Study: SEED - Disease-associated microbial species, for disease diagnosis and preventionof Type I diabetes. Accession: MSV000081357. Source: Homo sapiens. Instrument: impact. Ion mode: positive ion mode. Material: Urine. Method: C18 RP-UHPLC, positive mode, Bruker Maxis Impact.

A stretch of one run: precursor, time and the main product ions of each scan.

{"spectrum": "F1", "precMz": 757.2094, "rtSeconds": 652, "mass_to_charge": [409.274, 754.517, 467.314, 739.758, 438.297, 496.336, 740.009, 739.509, 754.273, 226.954, 380.251, 525.359, 496.838, 755.518, 389.252, 754.762, 351.229, 583.401, 754.015, 447.299, 554.380, 525.863], "rel": [100, 99, 92, 84, 80, 73, 67, 61, 58, 53, 51, 49, 48, 48, 41, 38, 38, 36, 36, 34, 34, 33]}

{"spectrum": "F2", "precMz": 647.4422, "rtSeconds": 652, "mass_to_charge": [628.770, 629.105, 647.447, 337.108, 629.443, 629.773, 226.954, 409.274, 158.964, 447.300, 338.114, 389.252, 243.947, 380.248], "rel": [100, 94, 71, 49, 37, 14, 9, 8, 7, 6, 5, 5, 4, 4]}

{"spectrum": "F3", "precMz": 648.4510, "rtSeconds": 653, "mass_to_charge": [648.451, 628.769, 629.103, 337.109, 629.437, 629.772, 338.111, 226.955, 447.297, 158.965, 505.341, 409.274, 563.383, 389.256, 438.295], "rel": [100, 7, 7, 6, 3, 2, 1, 1, 1, 1, 1, 1, 1, 1, 1]}

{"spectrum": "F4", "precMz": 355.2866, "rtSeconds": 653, "mass_to_charge": [355.287, 90.977, 158.965], "rel": [100, 10, 5]}

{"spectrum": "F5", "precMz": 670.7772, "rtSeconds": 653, "mass_to_charge": [648.452, 648.116, 648.785, 649.118, 226.954, 649.457, 629.104, 265.965, 628.767, 647.446, 647.786], "rel": [100, 90, 62, 34, 9, 8, 7, 6, 5, 5, 5]}

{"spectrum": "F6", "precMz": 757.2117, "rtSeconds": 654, "mass_to_charge": [496.337, 754.516, 438.293, 739.759, 467.316, 754.270, 525.357, 380.251, 226.953, 409.272, 755.520, 739.514, 754.026, 496.838, 447.300, 754.766, 554.381, 740.010, 583.403, 117.092, 467.820, 216.926], "rel": [100, 92, 90, 81, 77, 66, 61, 60, 60, 56, 52, 49, 48, 48, 47, 45, 44, 43, 36, 35, 32, 32]}

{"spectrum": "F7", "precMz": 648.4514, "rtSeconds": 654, "mass_to_charge": [648.452, 337.108, 629.105, 628.770, 629.440, 447.299, 438.291, 505.340, 409.275, 380.251, 389.256], "rel": [100, 4, 2, 2, 1, 1, 1, 1, 1, 1, 1]}

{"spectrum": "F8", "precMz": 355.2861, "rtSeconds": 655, "mass_to_charge": [355.287, 158.964, 217.085, 82.946], "rel": [100, 12, 6, 5]}

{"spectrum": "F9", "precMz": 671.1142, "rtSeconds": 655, "mass_to_charge": [648.452, 648.116, 648.786, 649.119, 649.455, 226.951, 265.966, 647.777, 647.458], "rel": [100, 94, 69, 32, 12, 6, 5, 4, 4]}

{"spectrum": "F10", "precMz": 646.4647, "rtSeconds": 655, "mass_to_charge": [337.108, 447.300, 409.273, 389.258, 505.340, 467.315, 438.291, 628.771, 629.105, 621.423, 380.250, 496.341, 496.840, 157.105, 563.383, 643.428, 467.821, 313.203, 438.792, 226.955], "rel": [100, 67, 57, 53, 52, 52, 51, 51, 39, 36, 34, 34, 32, 31, 30, 30, 28, 26, 26, 23]}

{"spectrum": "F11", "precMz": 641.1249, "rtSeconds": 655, "mass_to_charge": [638.438, 638.100, 638.773, 639.101, 438.294, 447.303, 389.255, 380.251, 409.270, 467.316, 639.437, 496.336, 505.343, 467.814, 438.795, 186.127, 331.211, 563.384, 639.401, 621.434, 117.091, 351.229], "rel": [100, 93, 60, 35, 32, 29, 25, 25, 21, 19, 17, 17, 17, 16, 14, 14, 13, 12, 12, 11, 11, 11]}

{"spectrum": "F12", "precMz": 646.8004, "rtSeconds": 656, "mass_to_charge": [337.110, 447.300, 389.256, 438.294, 409.272, 621.421, 563.382, 467.314, 628.768, 496.336, 505.339, 380.248, 525.359, 564.384, 331.210, 629.098, 117.092], "rel": [100, 64, 55, 55, 54, 49, 43, 43, 38, 38, 37, 35, 27, 23, 22, 21, 20]}

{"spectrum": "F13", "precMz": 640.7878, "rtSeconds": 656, "mass_to_charge": [638.436, 638.103, 638.771, 447.300, 389.255, 496.335, 438.294, 380.251, 409.275, 467.316, 639.103, 117.092, 409.775, 525.357, 467.818, 505.336, 637.580, 313.205, 351.232, 371.247, 563.384, 175.134], "rel": [100, 70, 51, 29, 29, 28, 26, 25, 24, 22, 21, 17, 15, 15, 15, 14, 12, 12, 12, 11, 11, 11]}

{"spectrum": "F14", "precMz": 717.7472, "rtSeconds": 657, "mass_to_charge": [717.746, 226.953, 648.113, 648.784, 648.456, 713.988, 243.945, 716.151, 714.738, 649.130, 691.812, 158.964, 242.931, 714.235, 398.888, 691.483, 714.491, 681.471, 700.473, 690.060, 716.067, 707.680], "rel": [100, 18, 15, 13, 12, 8, 7, 6, 6, 6, 6, 5, 4, 4, 4, 4, 4, 4, 3, 3, 3, 3]}

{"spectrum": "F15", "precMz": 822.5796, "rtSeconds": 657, "mass_to_charge": [822.581, 764.538, 764.200, 764.875, 820.315, 820.570, 820.812, 765.209, 226.952, 820.065, 765.541, 787.542, 787.285, 787.791, 809.561, 821.063, 819.228, 809.803, 809.300, 158.966, 809.037, 467.318], "rel": [100, 34, 25, 23, 12, 10, 9, 8, 8, 7, 6, 5, 5, 4, 4, 4, 4, 4, 3, 3, 3, 3]}

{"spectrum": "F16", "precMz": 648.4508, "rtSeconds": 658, "mass_to_charge": [648.451, 337.108, 438.290, 447.299, 409.272, 563.382, 505.341, 621.425], "rel": [100, 1, 1, 1, 1, 1, 1, 1]}

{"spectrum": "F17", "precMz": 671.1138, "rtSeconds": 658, "mass_to_charge": [648.451, 648.117, 648.786, 649.120, 649.455], "rel": [100, 87, 66, 31, 11]}

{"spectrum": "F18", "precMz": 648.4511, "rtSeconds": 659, "mass_to_charge": [648.451, 337.108, 438.292, 447.299, 621.425], "rel": [100, 1, 1, 1, 1]}

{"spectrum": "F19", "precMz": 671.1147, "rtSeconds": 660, "mass_to_charge": [648.451, 648.116, 648.786, 649.120, 649.455], "rel": [100, 86, 66, 31, 10]}

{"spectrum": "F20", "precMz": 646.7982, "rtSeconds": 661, "mass_to_charge": [447.298, 505.338, 621.426, 337.109, 389.256, 438.294, 563.383, 409.271, 496.339, 380.252, 467.315, 467.817, 525.361, 117.092, 438.793, 622.429, 313.201, 175.135, 448.303, 525.857], "rel": [100, 82, 81, 70, 70, 64, 61, 54, 50, 49, 46, 39, 35, 34, 34, 32, 32, 30, 29, 29]}

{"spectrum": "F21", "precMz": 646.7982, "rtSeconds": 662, "mass_to_charge": [447.298, 621.425, 505.341, 337.108, 389.256, 438.292, 467.316, 563.381, 409.270, 380.251, 496.334, 525.355, 467.821, 371.245, 226.954, 331.213, 438.793, 506.343, 313.203], "rel": [100, 97, 92, 88, 88, 79, 69, 66, 66, 62, 48, 46, 43, 41, 36, 36, 31, 31, 30]}

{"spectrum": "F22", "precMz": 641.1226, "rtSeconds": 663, "mass_to_charge": [438.294, 409.272, 380.250, 467.316, 447.297, 496.338, 438.794, 389.254, 117.092, 505.339, 380.754, 409.775, 467.815, 351.228, 525.358, 563.380, 496.837, 175.134, 226.954, 554.378, 351.728, 342.220], "rel": [100, 85, 68, 67, 64, 57, 48, 44, 36, 34, 33, 33, 32, 31, 30, 28, 28, 26, 25, 24, 23, 22]}

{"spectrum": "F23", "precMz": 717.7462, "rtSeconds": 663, "mass_to_charge": [717.744, 648.113, 226.954, 648.450, 648.778, 715.486, 243.944, 649.115, 158.965, 691.805, 706.490, 715.229, 691.472, 707.881, 716.144, 714.484, 713.978, 714.223, 649.467, 715.732, 692.476, 420.860], "rel": [100, 24, 22, 20, 16, 11, 9, 7, 7, 6, 6, 5, 5, 5, 5, 5, 4, 4, 4, 4, 4, 4]}

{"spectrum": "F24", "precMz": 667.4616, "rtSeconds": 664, "mass_to_charge": [648.451, 648.116, 648.786, 667.462, 649.119, 649.452], "rel": [100, 100, 55, 32, 25, 6]}

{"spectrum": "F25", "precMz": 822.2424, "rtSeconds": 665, "mass_to_charge": [822.248, 764.536, 764.202, 764.870, 765.205, 820.563, 226.954, 820.308, 820.060, 765.530, 787.040, 787.291, 809.551, 809.298, 787.789, 776.279, 819.236, 802.291, 819.553, 787.541, 818.886, 809.060], "rel": [100, 46, 33, 29, 15, 15, 13, 11, 11, 7, 6, 6, 4, 4, 4, 4, 4, 4, 4, 4, 3, 3]}

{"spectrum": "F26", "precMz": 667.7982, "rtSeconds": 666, "mass_to_charge": [648.116, 648.450, 667.797, 648.785, 649.118, 226.953, 649.453, 666.215, 158.967], "rel": [100, 96, 71, 47, 21, 6, 5, 5, 4]}

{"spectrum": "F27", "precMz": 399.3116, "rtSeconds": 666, "mass_to_charge": [399.313, 129.990, 397.296, 397.330, 158.968, 197.981], "rel": [100, 11, 6, 3, 3, 3]}

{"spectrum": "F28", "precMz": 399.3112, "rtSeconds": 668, "mass_to_charge": [399.311, 129.989, 158.967, 197.978, 261.107, 397.335], "rel": [100, 12, 3, 3, 3, 3]}

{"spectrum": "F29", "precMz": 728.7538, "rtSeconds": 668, "mass_to_charge": [728.750, 725.991, 726.487, 726.237, 725.499, 726.753, 226.952, 216.925, 716.474, 698.871, 714.968, 265.961, 715.240, 725.860, 90.977, 717.490, 648.121, 726.183, 699.078, 725.252, 158.964, 695.725], "rel": [100, 17, 15, 14, 12, 9, 8, 7, 6, 6, 6, 6, 6, 5, 5, 5, 5, 5, 5, 4, 4, 4]}

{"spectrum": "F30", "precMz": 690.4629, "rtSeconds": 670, "mass_to_charge": [667.463, 667.796, 668.132, 668.468, 648.116, 226.953, 648.451, 668.801, 648.783, 667.123, 666.794, 158.966, 216.924, 690.470], "rel": [100, 90, 64, 38, 13, 11, 8, 8, 7, 7, 7, 6, 6, 5]}

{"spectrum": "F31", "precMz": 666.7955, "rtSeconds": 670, "mass_to_charge": [648.116, 648.450, 666.791, 648.786, 663.466, 226.954, 649.120, 664.474, 438.290, 621.423, 664.613, 663.593, 389.254, 158.965, 409.275, 467.313, 525.353, 563.379, 663.653, 447.298, 505.340], "rel": [100, 84, 76, 38, 31, 30, 20, 14, 14, 13, 10, 10, 9, 9, 9, 8, 8, 7, 7, 7, 7]}

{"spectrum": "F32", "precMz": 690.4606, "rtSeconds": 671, "mass_to_charge": [667.797, 667.463, 668.131, 668.466, 668.799, 226.953, 216.925, 666.787], "rel": [100, 95, 70, 34, 16, 10, 4, 4]}

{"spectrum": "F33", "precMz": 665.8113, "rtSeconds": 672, "mass_to_charge": [663.468, 226.954, 648.115, 662.594, 648.450, 663.593, 447.301, 438.290, 389.253, 496.335, 621.418, 467.318, 663.208, 505.339, 563.379, 158.967, 662.953, 663.858, 117.091], "rel": [100, 64, 63, 50, 43, 36, 35, 33, 32, 31, 31, 31, 27, 26, 22, 21, 20, 19, 18]}

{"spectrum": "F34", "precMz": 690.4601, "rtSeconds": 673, "mass_to_charge": [667.798, 667.463, 668.132, 668.466, 668.799, 226.954], "rel": [100, 96, 67, 33, 10, 5]}

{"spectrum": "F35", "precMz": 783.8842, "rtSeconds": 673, "mass_to_charge": [764.536, 783.884, 764.201, 764.869, 765.206, 765.534, 765.276, 226.955, 765.034, 765.780, 766.032, 764.795], "rel": [100, 87, 87, 60, 25, 17, 11, 6, 6, 6, 5, 4]}

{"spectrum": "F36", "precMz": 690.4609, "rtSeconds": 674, "mass_to_charge": [667.799, 667.464, 668.134, 668.467, 668.800, 226.953], "rel": [100, 94, 60, 32, 11, 4]}

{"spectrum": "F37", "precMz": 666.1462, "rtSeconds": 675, "mass_to_charge": [663.469, 447.298, 226.953, 662.591, 505.341, 409.270, 389.257, 663.641, 380.253, 664.603, 621.429, 438.291, 662.952, 563.385, 467.313, 664.476, 663.211, 648.111, 648.447, 496.330], "rel": [100, 75, 67, 64, 63, 59, 55, 53, 50, 48, 46, 45, 45, 44, 43, 42, 41, 37, 36, 35]}

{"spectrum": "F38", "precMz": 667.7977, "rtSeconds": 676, "mass_to_charge": [667.798, 226.953], "rel": [100, 1]}

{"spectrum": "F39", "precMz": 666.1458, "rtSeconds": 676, "mass_to_charge": [663.469, 438.294, 467.314, 226.954, 505.339, 621.423, 447.297, 389.253, 663.206, 662.594, 525.356, 664.466, 663.600, 664.613, 563.379, 438.793, 496.336, 380.251, 663.846], "rel": [100, 71, 61, 60, 60, 52, 50, 50, 48, 47, 46, 44, 43, 41, 39, 38, 37, 35, 34]}

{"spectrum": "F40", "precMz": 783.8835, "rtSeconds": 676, "mass_to_charge": [783.885, 764.537, 764.201, 764.870, 765.206, 765.537, 765.275, 765.776, 765.021, 226.954, 766.023, 765.870, 667.798, 780.273], "rel": [100, 53, 50, 38, 15, 12, 8, 8, 5, 4, 3, 3, 3, 2]}

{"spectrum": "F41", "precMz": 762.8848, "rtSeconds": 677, "mass_to_charge": [226.953, 743.510, 760.518, 743.260, 216.924, 467.315, 496.336, 743.761, 743.016, 737.503, 745.699, 744.008, 760.858, 583.403, 759.530, 409.272, 467.819, 352.904, 667.797, 761.269, 447.294, 760.192], "rel": [100, 51, 41, 41, 38, 33, 31, 30, 29, 28, 26, 24, 23, 23, 23, 21, 21, 21, 20, 20, 20, 20]}

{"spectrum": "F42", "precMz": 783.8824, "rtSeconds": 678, "mass_to_charge": [783.884, 764.535, 764.200, 764.868, 765.203, 765.533, 765.273, 765.779, 226.954, 765.022, 667.797, 667.460, 766.029, 467.315, 158.965, 780.537, 766.283], "rel": [100, 37, 31, 25, 10, 9, 6, 4, 4, 3, 3, 2, 2, 2, 2, 2, 1]}

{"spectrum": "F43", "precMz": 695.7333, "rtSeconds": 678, "mass_to_charge": [695.732, 226.954, 667.464, 667.803, 668.134, 693.459, 216.924, 158.966, 668.468, 681.466, 693.218, 218.921, 90.975, 693.718, 352.900, 672.451, 692.481, 669.472, 680.476, 692.145, 680.724, 681.961], "rel": [100, 38, 31, 30, 28, 24, 23, 19, 16, 12, 11, 10, 9, 9, 8, 8, 8, 7, 6, 6, 6, 5]}

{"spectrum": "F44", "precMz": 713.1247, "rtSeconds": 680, "mass_to_charge": [667.797, 667.463, 668.129, 711.152, 710.818, 668.464, 711.489, 668.797, 695.733, 695.486, 710.481, 695.984, 710.734, 226.950, 710.983, 711.243, 687.139, 694.983, 695.240, 710.681], "rel": [100, 94, 55, 33, 30, 29, 24, 13, 12, 11, 11, 11, 9, 6, 6, 6, 5, 5, 5, 4]}

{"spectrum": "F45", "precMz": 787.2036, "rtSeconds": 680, "mass_to_charge": [783.883, 784.217, 783.548, 784.552, 764.537, 784.885, 764.199, 764.869, 765.206, 785.220], "rel": [100, 68, 55, 39, 17, 16, 15, 11, 7, 6]}

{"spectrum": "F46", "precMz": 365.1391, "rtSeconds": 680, "mass_to_charge": [90.977, 365.139, 158.965, 226.955, 161.021], "rel": [100, 70, 53, 26, 5]}

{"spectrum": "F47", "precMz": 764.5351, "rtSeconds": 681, "mass_to_charge": [764.535, 226.953, 762.778, 761.523, 761.775, 216.925, 496.335, 763.018, 438.289, 761.267, 496.837, 744.011, 667.795, 762.843, 362.929, 409.268, 728.748, 467.309, 737.500, 736.697, 554.384, 380.754], "rel": [100, 3, 1, 1, 1, 1, 1, 1, 1, 1, 1, 1, 1, 1, 1, 1, 1, 1, 1, 1, 1, 1]}

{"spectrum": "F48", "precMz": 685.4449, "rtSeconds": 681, "mass_to_charge": [667.463, 667.797, 685.442, 668.132, 668.466], "rel": [100, 82, 52, 35, 10]}

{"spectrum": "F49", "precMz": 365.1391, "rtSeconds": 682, "mass_to_charge": [90.977, 365.140, 158.966, 226.954, 243.100], "rel": [100, 97, 57, 29, 7]}

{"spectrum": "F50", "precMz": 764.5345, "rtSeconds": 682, "mass_to_charge": [764.536, 226.954, 762.767, 158.967, 762.510, 763.006, 101.071, 438.297, 761.523, 216.923, 728.753, 667.459, 667.800, 754.705, 729.001, 761.266, 554.383, 467.319, 447.289, 737.110, 761.029, 736.899], "rel": [100, 4, 1, 1, 1, 1, 1, 1, 1, 1, 1, 1, 1, 1, 1, 1, 1, 1, 1, 1, 1, 1]}

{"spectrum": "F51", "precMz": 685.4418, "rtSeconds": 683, "mass_to_charge": [667.462, 667.797, 685.444, 668.133, 668.464], "rel": [100, 98, 65, 46, 9]}

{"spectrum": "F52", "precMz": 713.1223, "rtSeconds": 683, "mass_to_charge": [667.798, 667.463, 668.131, 711.154, 710.817, 711.487, 668.466, 695.730, 687.145, 687.481, 686.809, 695.483, 710.731, 710.479, 695.990, 695.235, 668.803, 710.675, 694.981, 226.953, 696.227, 687.814], "rel": [100, 95, 61, 44, 41, 35, 34, 28, 27, 23, 22, 21, 15, 14, 13, 12, 10, 10, 9, 9, 8, 7]}

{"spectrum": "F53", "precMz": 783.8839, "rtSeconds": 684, "mass_to_charge": [783.883, 764.538, 764.202, 764.872, 765.273, 765.526, 765.776, 765.026, 765.204, 467.313, 525.357, 226.952, 380.251, 780.526, 438.293, 754.274, 554.381, 409.272, 780.278, 766.031, 496.335, 447.294], "rel": [100, 7, 7, 5, 5, 4, 3, 3, 2, 1, 1, 1, 1, 1, 1, 1, 1, 1, 1, 1, 1, 1]}

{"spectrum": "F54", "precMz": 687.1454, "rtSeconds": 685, "mass_to_charge": [667.462, 667.797, 687.144, 668.130, 668.466, 685.441, 668.800, 684.718, 684.975], "rel": [100, 86, 70, 53, 21, 15, 6, 6, 5]}

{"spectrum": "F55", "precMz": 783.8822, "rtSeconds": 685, "mass_to_charge": [783.883, 764.200, 764.535, 765.270, 765.530, 764.866, 765.203, 765.773, 226.954, 765.029, 780.529, 409.268, 467.313, 766.021, 438.292, 667.804, 525.352, 158.965, 583.405, 754.017, 554.382, 496.341], "rel": [100, 5, 5, 3, 3, 3, 2, 2, 2, 1, 1, 1, 1, 1, 1, 1, 1, 1, 1, 1, 1, 1]}

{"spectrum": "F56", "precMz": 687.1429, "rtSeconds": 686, "mass_to_charge": [687.144, 667.796, 667.461, 668.131, 668.466, 685.441, 684.718, 684.971, 668.803, 684.469, 685.223, 226.953], "rel": [100, 77, 70, 35, 16, 11, 5, 5, 5, 4, 3, 3]}

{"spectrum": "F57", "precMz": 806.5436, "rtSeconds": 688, "mass_to_charge": [783.883, 783.548, 784.218, 784.550, 784.883, 226.953, 787.542, 787.288, 785.217, 787.787, 265.965, 787.031], "rel": [100, 85, 76, 39, 18, 15, 8, 7, 7, 6, 6, 5]}

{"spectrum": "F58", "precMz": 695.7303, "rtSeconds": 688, "mass_to_charge": [695.732, 226.954, 158.966, 216.925, 693.474, 667.804, 693.221, 692.465, 680.977, 692.800, 692.229, 680.472, 692.967, 680.716, 692.140, 692.873, 668.465, 352.900, 218.919, 667.465, 681.245, 693.271], "rel": [100, 48, 14, 14, 13, 11, 10, 10, 9, 9, 8, 8, 7, 7, 7, 7, 7, 7, 6, 6, 6, 6]}

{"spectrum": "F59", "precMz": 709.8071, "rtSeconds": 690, "mass_to_charge": [687.143, 686.809, 687.477, 706.734, 706.987, 687.813, 706.485, 707.236, 707.488, 688.146, 365.137, 695.982, 695.479, 695.729, 667.795, 707.736], "rel": [100, 95, 62, 47, 43, 32, 26, 20, 20, 14, 12, 9, 8, 8, 6, 6]}

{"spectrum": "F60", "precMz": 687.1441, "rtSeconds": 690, "mass_to_charge": [687.144, 667.798, 667.463, 684.721, 668.131, 684.977, 684.469, 685.226, 685.448, 668.466, 438.293, 389.250, 447.295, 467.314, 621.423, 679.472, 409.272], "rel": [100, 5, 5, 2, 2, 2, 1, 1, 1, 1, 1, 1, 1, 1, 1, 1, 1]}
